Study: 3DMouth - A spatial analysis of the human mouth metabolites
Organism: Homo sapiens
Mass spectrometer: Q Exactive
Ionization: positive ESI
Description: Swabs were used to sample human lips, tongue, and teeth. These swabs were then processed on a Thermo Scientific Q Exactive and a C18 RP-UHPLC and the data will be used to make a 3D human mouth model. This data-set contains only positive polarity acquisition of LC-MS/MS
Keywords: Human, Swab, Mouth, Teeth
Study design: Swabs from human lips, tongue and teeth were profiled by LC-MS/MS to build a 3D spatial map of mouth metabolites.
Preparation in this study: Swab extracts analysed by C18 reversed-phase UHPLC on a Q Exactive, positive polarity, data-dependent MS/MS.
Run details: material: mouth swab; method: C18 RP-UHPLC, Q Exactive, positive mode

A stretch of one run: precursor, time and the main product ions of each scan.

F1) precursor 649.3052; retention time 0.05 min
155.0701 ... 1000; 217.1070 ... 277; 173.0832 ... 246; 111.0456 ... 153; 156.0744 ... 82; 83.0504 ... 51; 127.0764 ... 47; 83.0866 ... 28; 133.0587 ... 27; 199.0981 ... 26

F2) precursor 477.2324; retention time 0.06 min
155.0723 ... 1000; 173.0833 ... 256; 111.0456 ... 214; 217.1095 ... 108; 477.2368 ... 89; 389.1866 ... 71; 297.2023 ... 49

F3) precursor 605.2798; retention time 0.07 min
155.0722 ... 1000; 173.0833 ... 585; 217.1102 ... 488; 111.0450 ... 109; 127.0765 ... 82; 218.1121 ... 81; 523.1506 ... 79; 269.2832 ... 79; 309.7248 ... 75; 270.7756 ... 71

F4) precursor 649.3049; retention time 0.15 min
155.0701 ... 1000; 217.1104 ... 428; 173.0833 ... 320; 649.3046 ... 302; 111.0456 ... 154; 83.0501 ... 48; 156.0759 ... 42; 605.2844 ... 41; 129.0558 ... 36; 206.1806 ... 31

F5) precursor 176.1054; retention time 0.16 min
172.9524 ... 1000; 128.9509 ... 735; 146.9613 ... 719; 119.0492 ... 543; 131.9744 ... 332; 135.9453 ... 316; 118.0865 ... 298; 176.1056 ... 270; 153.9580 ... 217; 125.0027 ... 163

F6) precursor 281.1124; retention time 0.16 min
219.0761 ... 1000; 231.8995 ... 835; 259.8943 ... 660; 236.8784 ... 531; 208.8837 ... 370; 193.1001 ... 329; 89.0610 ... 307; 241.8878 ... 275; 237.0910 ... 263; 107.0714 ... 207

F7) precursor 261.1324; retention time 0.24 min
155.0700 ... 1000; 261.1318 ... 521; 173.0806 ... 362; 237.9081 ... 346; 84.9610 ... 215; 111.0454 ... 193; 129.0557 ... 69; 149.0245 ... 64; 217.1100 ... 63; 256.8862 ... 57

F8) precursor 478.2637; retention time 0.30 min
196.8778 ... 1000; 212.8517 ... 819; 359.0045 ... 481; 214.9663 ... 154; 112.8971 ... 138; 156.8873 ... 117; 222.0326 ... 102; 180.9066 ... 98; 114.8946 ... 95; 314.8061 ... 88

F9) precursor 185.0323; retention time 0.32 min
112.8959 ... 1000; 157.0970 ... 117; 86.0969 ... 86; 125.0000 ... 59; 140.0705 ... 50; 114.0915 ... 42; 124.9374 ... 28; 88.0761 ... 21

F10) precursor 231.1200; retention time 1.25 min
231.1237 ... 1000; 214.0619 ... 39; 171.0650 ... 23; 84.9603 ... 14; 85.0297 ... 14; 192.9129 ... 8; 188.0822 ... 7

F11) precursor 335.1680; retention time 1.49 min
335.1675 ... 1000; 127.0878 ... 14; 103.0761 ... 11; 110.0726 ... 9; 207.0809 ... 9; 332.3793 ... 9; 84.9606 ... 8; 77.8934 ... 7

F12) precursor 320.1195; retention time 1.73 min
261.1351 ... 1000; 289.1306 ... 568; 214.0625 ... 245; 251.0848 ... 219; 84.0457 ... 206; 303.1450 ... 205; 207.0539 ... 194; 294.0565 ... 193; 232.0724 ... 184; 127.0877 ... 160

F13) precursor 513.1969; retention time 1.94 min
279.0811 ... 1000; 151.0340 ... 182; 257.0498 ... 163; 280.0845 ... 129; 257.0988 ... 125; 259.0751 ... 97; 173.0184 ... 56; 385.0969 ... 39; 173.0806 ... 37; 253.0546 ... 34

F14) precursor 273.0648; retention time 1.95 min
163.0276 ... 1000; 273.0642 ... 897; 181.0381 ... 275; 119.0017 ... 194; 145.0170 ... 90; 100.9913 ... 87; 137.0121 ... 78; 255.0538 ... 57; 164.0310 ... 52

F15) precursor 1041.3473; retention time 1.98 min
573.1202 ... 1000; 701.1672 ... 955; 463.0857 ... 775; 551.1382 ... 756; 335.0385 ... 548; 423.0927 ... 344; 313.0565 ... 332; 295.0462 ... 309; 702.1706 ... 283; 445.0738 ... 234

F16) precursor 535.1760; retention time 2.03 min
279.0811 ... 1000; 301.1265 ... 229; 151.0341 ... 174; 280.0844 ... 125; 535.1779 ... 97; 127.0883 ... 71; 173.0185 ... 55; 155.0813 ... 50; 214.0618 ... 49; 302.1308 ... 33

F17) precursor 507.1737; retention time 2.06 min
273.0642 ... 1000; 291.0747 ... 452; 163.0275 ... 158; 274.0727 ... 111; 181.0405 ... 69; 292.0837 ... 65; 291.0456 ... 34; 127.0878 ... 26; 84.0818 ... 25; 130.0517 ... 24

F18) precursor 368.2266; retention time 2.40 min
217.1069 ... 1000; 239.0886 ... 922; 151.0865 ... 795; 177.0544 ... 633; 293.0706 ... 508; 348.1315 ... 464; 347.1277 ... 438; 275.0598 ... 334; 173.0811 ... 272; 155.0703 ... 263

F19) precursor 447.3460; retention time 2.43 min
301.0591 ... 1000; 319.0760 ... 359; 103.0768 ... 286; 89.0611 ... 231; 149.0726 ... 173; 193.0993 ... 160; 167.1189 ... 83; 147.1028 ... 82; 155.0719 ... 76; 149.0247 ... 75

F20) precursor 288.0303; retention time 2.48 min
181.0619 ... 1000; 288.0286 ... 227; 163.0276 ... 97; 159.0671 ... 92; 173.9972 ... 81; 126.0437 ... 80; 188.0126 ... 38; 187.9765 ... 36; 179.0001 ... 36; 258.0182 ... 33

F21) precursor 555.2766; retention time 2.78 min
555.2772 ... 1000; 276.1980 ... 15

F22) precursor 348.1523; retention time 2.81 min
348.1531 ... 1000; 232.0690 ... 448; 188.0793 ... 224; 175.0476 ... 207; 233.0724 ... 52; 89.0611 ... 49; 214.0618 ... 32; 133.0875 ... 30; 157.0837 ... 26; 147.0523 ... 25

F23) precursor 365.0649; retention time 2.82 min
191.0225 ... 1000; 163.0276 ... 976; 365.0651 ... 370; 181.0381 ... 281; 209.0330 ... 193; 119.0017 ... 169; 145.0170 ... 95; 84.9601 ... 84; 137.0121 ... 78; 192.0258 ... 62

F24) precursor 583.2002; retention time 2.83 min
303.0947 ... 1000; 304.0979 ... 172; 193.0970 ... 24

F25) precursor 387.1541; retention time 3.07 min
387.1584 ... 1000; 155.0701 ... 69; 89.0611 ... 23; 173.0807 ... 21; 217.1067 ... 13; 133.0859 ... 13; 331.1783 ... 13; 219.0761 ... 11; 111.0442 ... 11; 237.0862 ... 7

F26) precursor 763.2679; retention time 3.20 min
401.1114 ... 1000; 273.0641 ... 726; 291.0747 ... 302; 402.1149 ... 203; 274.0675 ... 92; 163.0276 ... 85; 292.0785 ... 43; 181.0379 ... 27; 403.1152 ... 22

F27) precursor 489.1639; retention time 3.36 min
251.0797 ... 1000; 489.1640 ... 820; 273.0639 ... 392; 361.1163 ... 349; 163.0275 ... 252; 252.0831 ... 99; 291.0745 ... 91; 255.0532 ... 73; 362.1196 ... 66; 181.0380 ... 55

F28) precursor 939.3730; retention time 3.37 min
489.1636 ... 1000; 251.0797 ... 551; 361.1163 ... 258; 490.1669 ... 245; 273.0640 ... 205; 163.0275 ... 67; 291.0743 ... 60; 252.0831 ... 48; 362.1198 ... 43; 317.0901 ... 35

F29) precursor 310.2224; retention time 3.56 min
251.1023 ... 1000; 103.0757 ... 998; 193.0606 ... 646; 252.1055 ... 639; 147.1013 ... 571; 175.0500 ... 405; 149.0708 ... 299; 194.0640 ... 277; 121.0776 ... 169; 176.0535 ... 169

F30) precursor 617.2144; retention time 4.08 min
617.2108 ... 1000; 251.0797 ... 829; 273.0639 ... 488; 489.1636 ... 476; 361.1163 ... 301; 291.0745 ... 156; 163.0275 ... 152; 490.1675 ... 131; 252.0831 ... 86; 255.0535 ... 68

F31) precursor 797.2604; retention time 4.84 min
361.1163 ... 1000; 251.0798 ... 872; 471.1531 ... 257; 273.0639 ... 217; 362.1199 ... 162; 155.0700 ... 101; 163.0275 ... 96; 252.0831 ... 83; 472.1568 ... 67; 317.0900 ... 60

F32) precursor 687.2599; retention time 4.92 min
687.2615 ... 1000; 155.0700 ... 25; 173.0830 ... 11; 251.0845 ... 10; 217.1100 ... 9; 643.2393 ... 6; 219.0788 ... 6; 361.1242 ... 5; 101.0610 ... 5; 273.0695 ... 5

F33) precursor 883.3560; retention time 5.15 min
883.3568 ... 1000; 155.0701 ... 128; 173.0807 ... 52; 217.1068 ... 45; 709.3143 ... 25; 219.0798 ... 25; 111.0456 ... 23; 433.2056 ... 21; 735.2943 ... 19; 389.1804 ... 16

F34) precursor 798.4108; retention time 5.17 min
155.0701 ... 1000; 173.0807 ... 318; 217.1068 ... 290; 693.3315 ... 166; 433.2065 ... 157; 111.0443 ... 151; 261.1329 ... 140; 649.3052 ... 94; 694.3353 ... 84; 156.0734 ... 83

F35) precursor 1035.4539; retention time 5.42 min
1035.4506 ... 1000; 155.0702 ... 284; 217.1103 ... 104; 219.0762 ... 96; 173.0809 ... 84; 193.0972 ... 65; 156.0758 ... 57; 111.0455 ... 46; 149.0726 ... 43; 259.1114 ... 41

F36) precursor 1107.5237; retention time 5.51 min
1107.5176 ... 1000; 155.0701 ... 36; 173.0825 ... 9; 459.2267 ... 9; 217.1079 ... 7; 156.0753 ... 5

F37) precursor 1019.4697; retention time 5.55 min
1019.4663 ... 1000; 155.0723 ... 99; 173.0831 ... 41; 217.1104 ... 37; 219.0798 ... 37; 251.0830 ... 30; 111.0453 ... 28; 233.0956 ... 26; 110.0724 ... 13; 89.0609 ... 12

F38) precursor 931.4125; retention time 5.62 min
931.4133 ... 1000; 155.0701 ... 147; 217.1073 ... 56; 173.0831 ... 45; 111.0456 ... 42; 219.0797 ... 29; 156.0759 ... 23; 689.3092 ... 18; 261.1370 ... 17; 218.1138 ... 16

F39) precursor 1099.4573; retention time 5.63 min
1099.4557 ... 1000; 155.0701 ... 260; 173.0807 ... 87; 217.1070 ... 85; 219.0762 ... 77; 111.0443 ... 44; 433.2072 ... 39; 261.1372 ... 27; 389.1876 ... 27; 83.0503 ... 11

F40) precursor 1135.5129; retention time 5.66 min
1135.5128 ... 1000; 155.0724 ... 20; 689.3140 ... 14; 759.3524 ... 12; 685.3199 ... 11; 615.2745 ... 11; 905.4175 ... 11; 469.2090 ... 8; 473.2076 ... 6; 831.3755 ... 5

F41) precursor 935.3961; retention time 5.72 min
935.3983 ... 1000; 155.0723 ... 163; 173.0830 ... 38; 103.0769 ... 31; 111.0452 ... 27; 891.4238 ... 25; 217.1093 ... 15; 89.0607 ... 15; 156.0754 ... 10; 892.4178 ... 10

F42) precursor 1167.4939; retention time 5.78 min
1167.4927 ... 1000; 155.0704 ... 32; 1123.5304 ... 12

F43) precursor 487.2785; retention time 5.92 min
123.0805 ... 1000; 193.0606 ... 495; 411.2272 ... 343; 315.1334 ... 335; 175.0500 ... 124; 155.0701 ... 123; 412.2305 ... 122; 124.0839 ... 95; 297.1227 ... 90; 316.1358 ... 69

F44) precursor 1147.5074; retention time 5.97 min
1147.5133 ... 1000; 155.0702 ... 269; 173.0807 ... 81; 111.0446 ... 69; 217.1103 ... 57; 156.0756 ... 48; 219.0783 ... 28; 89.0609 ... 17; 83.0505 ... 15; 433.2144 ... 14

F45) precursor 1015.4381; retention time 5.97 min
1015.4346 ... 1000; 155.0703 ... 231; 173.0831 ... 68; 111.0455 ... 67; 217.1100 ... 66; 627.2744 ... 51; 103.0768 ... 42; 601.2577 ... 21; 261.1354 ... 19; 817.3574 ... 19

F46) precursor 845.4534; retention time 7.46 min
845.4526 ... 1000; 103.0757 ... 116; 147.1013 ... 26; 89.0611 ... 20; 155.0721 ... 20; 133.0875 ... 12; 281.2472 ... 10; 147.0492 ... 10; 344.9761 ... 8; 104.0802 ... 7

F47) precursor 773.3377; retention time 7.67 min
773.3392 ... 1000; 103.0756 ... 165; 147.1014 ... 34; 303.0622 ... 27; 89.0611 ... 24; 302.0594 ... 21; 301.0585 ... 20; 147.0471 ... 16; 91.0578 ... 15; 133.0875 ... 15

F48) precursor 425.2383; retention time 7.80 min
103.0756 ... 1000; 181.0708 ... 237; 207.0863 ... 160; 147.1033 ... 128; 163.0603 ... 81; 167.0553 ... 72; 104.0801 ... 51; 324.3251 ... 49; 225.0462 ... 42; 251.1124 ... 31

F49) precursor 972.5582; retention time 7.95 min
103.0756 ... 1000; 147.1014 ... 280; 207.0865 ... 104; 225.0425 ... 77; 251.1125 ... 73; 181.0709 ... 73; 147.0471 ... 53; 104.0789 ... 43; 115.0754 ... 30; 191.0730 ... 25

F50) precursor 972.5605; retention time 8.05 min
103.0757 ... 1000; 147.1014 ... 215; 225.0426 ... 135; 311.0975 ... 96; 91.0578 ... 55; 104.0791 ... 50; 147.0471 ... 49; 89.0602 ... 48; 227.0221 ... 41; 207.0866 ... 37

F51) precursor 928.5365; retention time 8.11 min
103.0757 ... 1000; 147.1014 ... 227; 225.0426 ... 121; 311.0975 ... 98; 147.0471 ... 47; 104.0790 ... 47; 207.0864 ... 44; 89.0601 ... 43; 91.0578 ... 42; 181.0711 ... 35

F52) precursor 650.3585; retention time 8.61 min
103.0756 ... 1000; 147.1014 ... 256; 225.0425 ... 177; 237.0788 ... 115; 207.0864 ... 63; 255.0893 ... 55; 104.0789 ... 51; 89.0601 ... 49; 281.1050 ... 47; 91.0577 ... 44

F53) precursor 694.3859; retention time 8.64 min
103.0757 ... 1000; 147.1014 ... 267; 225.0426 ... 219; 237.0788 ... 104; 147.0471 ... 93; 694.3862 ... 61; 89.0601 ... 50; 255.0894 ... 49; 207.0866 ... 45; 226.0469 ... 45

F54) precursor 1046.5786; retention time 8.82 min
103.0756 ... 1000; 147.1014 ... 220; 299.0611 ... 163; 147.0470 ... 50; 89.0601 ... 44; 181.0707 ... 43; 237.0789 ... 42; 104.0802 ... 42; 225.0426 ... 41; 167.0551 ... 39

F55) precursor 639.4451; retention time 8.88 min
359.2035 ... 1000; 360.2068 ... 184; 639.4434 ... 175; 103.0756 ... 65

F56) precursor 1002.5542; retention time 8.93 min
103.0757 ... 1000; 147.1014 ... 219; 299.0611 ... 139; 89.0611 ... 65; 104.0790 ... 54; 147.0472 ... 49; 133.0876 ... 42; 300.0616 ... 42; 385.1169 ... 41; 225.0425 ... 41

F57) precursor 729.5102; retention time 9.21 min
447.2559 ... 1000; 448.2590 ... 244; 729.5105 ... 168; 103.0756 ... 85; 449.2614 ... 24

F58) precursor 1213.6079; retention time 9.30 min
1213.6034 ... 1000; 103.0768 ... 591; 147.1014 ... 130; 89.0610 ... 64; 104.0801 ... 52; 95.0173 ... 38; 133.0878 ... 32; 225.0462 ... 18; 147.0484 ... 18; 299.0663 ... 17

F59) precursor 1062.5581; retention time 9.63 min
103.0757 ... 1000; 147.1014 ... 266; 239.0946 ... 169; 89.0611 ... 126; 299.0611 ... 93; 167.0577 ... 77; 147.0491 ... 77; 133.0860 ... 65; 91.0578 ... 56; 95.0173 ... 52

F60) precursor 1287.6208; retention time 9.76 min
103.0756 ... 1000; 1287.6212 ... 927; 147.1014 ... 237; 104.0796 ... 71; 91.0582 ... 58; 89.0607 ... 58; 147.0476 ... 49; 112.0878 ... 34; 225.0441 ... 28

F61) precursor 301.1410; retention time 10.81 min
301.1412 ... 1000; 90.9780 ... 225; 80.9491 ... 132; 112.0880 ... 70; 110.0724 ... 70; 151.0992 ... 69; 282.2808 ... 55; 177.1154 ... 53; 138.1036 ... 50; 232.9803 ... 48

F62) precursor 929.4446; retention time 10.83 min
103.0757 ... 1000; 226.9547 ... 634; 90.9780 ... 551; 158.9662 ... 447; 317.9085 ... 226; 916.8702 ... 217; 249.9184 ... 101; 147.1027 ... 87; 890.4575 ... 86; 902.0714 ... 84

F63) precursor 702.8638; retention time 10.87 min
226.9510 ... 1000; 158.9639 ... 569; 90.9780 ... 462; 362.9264 ... 137; 103.0769 ... 120; 184.0759 ... 98; 294.9439 ... 91; 89.0607 ... 32; 103.0707 ... 26; 430.9161 ... 21

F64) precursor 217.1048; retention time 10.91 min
153.9389 ... 1000; 155.0723 ... 482; 173.0807 ... 395; 135.9263 ... 272; 111.0442 ... 243; 171.9498 ... 172; 129.0545 ... 113; 80.9484 ... 111; 151.9408 ... 102; 176.9527 ... 80

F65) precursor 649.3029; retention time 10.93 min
155.0701 ... 1000; 217.1074 ... 281; 173.0831 ... 198; 111.0454 ... 150; 156.0757 ... 58; 463.9171 ... 42; 260.2874 ... 41; 129.0559 ... 39; 548.4598 ... 39; 89.0609 ... 38

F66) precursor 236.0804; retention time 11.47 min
213.9224 ... 1000; 201.9224 ... 253; 203.9383 ... 225; 183.9118 ... 216; 231.9329 ... 188; 169.9351 ... 146; 219.9326 ... 116; 214.9262 ... 103; 236.0842 ... 102; 155.0722 ... 96

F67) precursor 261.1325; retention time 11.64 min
155.0723 ... 1000; 237.9084 ... 637; 84.9602 ... 615; 256.8883 ... 342; 173.0832 ... 257; 224.9003 ... 140; 149.0245 ... 132; 255.9221 ... 130; 111.0450 ... 130; 156.0750 ... 127

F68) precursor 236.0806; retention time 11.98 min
213.9224 ... 1000; 201.9225 ... 275; 183.9120 ... 238; 203.9382 ... 217; 231.9368 ... 168; 169.9329 ... 146; 219.9328 ... 104; 155.0702 ... 94; 84.9612 ... 66; 163.0298 ... 66
